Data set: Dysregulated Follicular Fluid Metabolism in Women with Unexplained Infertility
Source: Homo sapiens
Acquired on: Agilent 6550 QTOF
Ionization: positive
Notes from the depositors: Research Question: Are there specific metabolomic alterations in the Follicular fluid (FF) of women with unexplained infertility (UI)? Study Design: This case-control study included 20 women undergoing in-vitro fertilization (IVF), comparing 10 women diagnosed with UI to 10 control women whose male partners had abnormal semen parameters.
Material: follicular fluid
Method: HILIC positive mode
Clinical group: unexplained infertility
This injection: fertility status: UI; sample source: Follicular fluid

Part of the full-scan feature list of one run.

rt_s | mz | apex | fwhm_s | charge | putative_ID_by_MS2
62 | 658.5031 | 1.2e4 | 13 | 1 |
62 | 688.5157 | 1.2e4 | 13 | - |
62 | 584.4685 | 1.2e4 | 13 | - |
62 | 256.2610 | 1.1e4 | 28 | - |
62 | 363.3071 | 1.0e4 | 17 | - |
62 | 628.4946 | 1.0e4 | 13 | - |
62 | 732.5429 | 9.9e3 | 10 | - |
62 | 270.2764 | 9.4e3 | 17 | - |
66 | 609.2791 | 9.1e6 | 11 | 1 | Reserpine, C33H40N2O9 [M+H]+
66 | 389.2491 | 6.8e5 | 8 | 1 |
66 | 367.2667 | 1.9e5 | 8 | 1 |
66 | 447.2901 | 1.4e5 | 8 | 1 |
66 | 384.2930 | 1.3e5 | 11 | - |
66 | 442.3344 | 1.3e5 | 8 | 1 |
66 | 150.1265 | 1.2e5 | 14 | 1 |
66 | 500.3756 | 5.8e4 | 8 | 1 |
66 | 425.3076 | 4.7e4 | 8 | - |
66 | 631.2583 | 4.7e4 | 8 | - |
66 | 376.3152 | 4.2e4 | 20 | 1 |
66 | 139.1218 | 3.5e4 | 18 | - |
66 | 505.3309 | 3.1e4 | 8 | - |
66 | 768.5318 | 2.7e4 | 8 | - |
66 | 287.1445 | 1.4e4 | 11 | - |
66 | 329.1908 | 1.4e4 | 8 | - |
66 | 625.2712 | 1.3e4 | 8 | - |
66 | 122.0952 | 1.2e4 | 17 | - |
66 | 458.3445 | 1.2e4 | 13 | - |
66 | 463.2642 | 1.1e4 | 11 | - |
66 | 282.2767 | 1.1e4 | 20 | - |
66 | 257.1989 | 9.1e3 | 18 | - |
68 | 437.1914 | 3.1e6 | 11 | 1 |
68 | 415.2095 | 2.4e6 | 11 | 1 |
68 | 453.1651 | 1.5e6 | 11 | 1 |
68 | 274.2726 | 7.4e5 | 11 | 1 | C16H36NO2+
68 | 119.0845 | 5.4e5 | 11 | 1 |
68 | 331.2075 | 4.6e5 | 11 | - |
68 | 316.2101 | 4.3e5 | 11 | 1 |
68 | 130.1577 | 3.0e5 | 17 | 1 |
68 | 432.2357 | 2.5e5 | 11 | 1 |
68 | 302.3033 | 2.2e5 | 18 | 1 |
68 | 485.3555 | 1.9e5 | 8 | 1 |
68 | 992.3513 | 1.8e5 | 8 | 1 |
68 | 330.3343 | 1.6e5 | 8 | - |
68 | 303.1757 | 1.3e5 | 11 | 1 |
68 | 473.2634 | 8.9e4 | 11 | - |
68 | 358.3650 | 6.7e4 | 8 | 1 |
68 | 336.1130 | 5.9e4 | 8 | - |
68 | 409.1610 | 4.8e4 | 11 | - |
68 | 135.0789 | 3.9e4 | 11 | - |
68 | 281.1360 | 3.9e4 | 11 | - |
68 | 317.1906 | 3.7e4 | 8 | - |
68 | 387.1787 | 3.5e4 | 11 | - |
68 | 105.0687 | 2.6e4 | 14 | - |
68 | 405.2206 | 2.5e4 | 11 | - |
68 | 289.2906 | 2.4e4 | 8 | - |
68 | 295.1155 | 2.4e4 | 8 | - |
68 | 258.2770 | 2.4e4 | 18 | - |
68 | 148.1107 | 2.3e4 | 17 | - |
68 | 384.7694 | 2.3e4 | 8 | - |
68 | 356.3493 | 2.3e4 | 8 | - |
68 | 446.2500 | 2.3e4 | 11 | - |
68 | 318.2977 | 2.3e4 | 11 | - |
68 | 397.2004 | 2.2e4 | 17 | - |
68 | 360.2355 | 2.0e4 | 11 | - |
68 | 115.0530 | 1.8e4 | 11 | - |
68 | 529.3804 | 1.6e4 | 8 | - |
68 | 390.2927 | 1.2e4 | 11 | - |
68 | 244.2616 | 1.2e4 | 18 | - |
68 | 117.0684 | 1.2e4 | 11 | - |
68 | 286.3077 | 1.1e4 | 8 | - |
68 | 138.1263 | 1.1e4 | 21 | - |
68 | 103.0532 | 1.0e4 | 8 | - |
68 | 107.0841 | 9.9e3 | 8 | - |
68 | 652.4067 | 9.5e3 | 11 | - |
68 | 243.1192 | 9.1e3 | 11 | - |
70 | 406.0624 | 9.2e5 | 14 | 1 |
70 | 384.0806 | 6.3e5 | 11 | - | Pantoprazole, C16H15F2N3O4S [M+H]+
70 | 245.1345 | 4.1e5 | 14 | 1 |
70 | 200.0360 | 2.7e5 | 11 | - |
70 | 289.1603 | 1.6e5 | 11 | 1 |
70 | 138.0535 | 1.5e5 | 11 | 1 |
70 | 459.2460 | 1.3e5 | 11 | - |
70 | 516.2926 | 1.2e5 | 11 | 1 |
70 | 259.1497 | 1.1e5 | 11 | - |
70 | 217.1683 | 9.7e4 | 32 | 1 |
70 | 246.2405 | 7.8e4 | 24 | - |
70 | 530.3074 | 7.2e4 | 11 | 1 |
70 | 511.3143 | 5.2e4 | 11 | - |
70 | 114.0901 | 4.9e4 | 24 | - |
70 | 272.1836 | 4.7e4 | 20 | - |
70 | 488.2971 | 4.2e4 | 11 | - |
70 | 243.1813 | 3.8e4 | 11 | - |
70 | 152.0692 | 3.8e4 | 12 | - |
70 | 116.1058 | 3.5e4 | 20 | - |
70 | 267.1782 | 3.4e4 | 11 | 1 |
70 | 230.2458 | 3.3e4 | 11 | - |
70 | 382.4124 | 3.2e4 | 8 | - |
70 | 281.1934 | 3.1e4 | 11 | - |
70 | 789.1340 | 2.9e4 | 8 | - |
70 | 153.0767 | 2.9e4 | 12 | - |
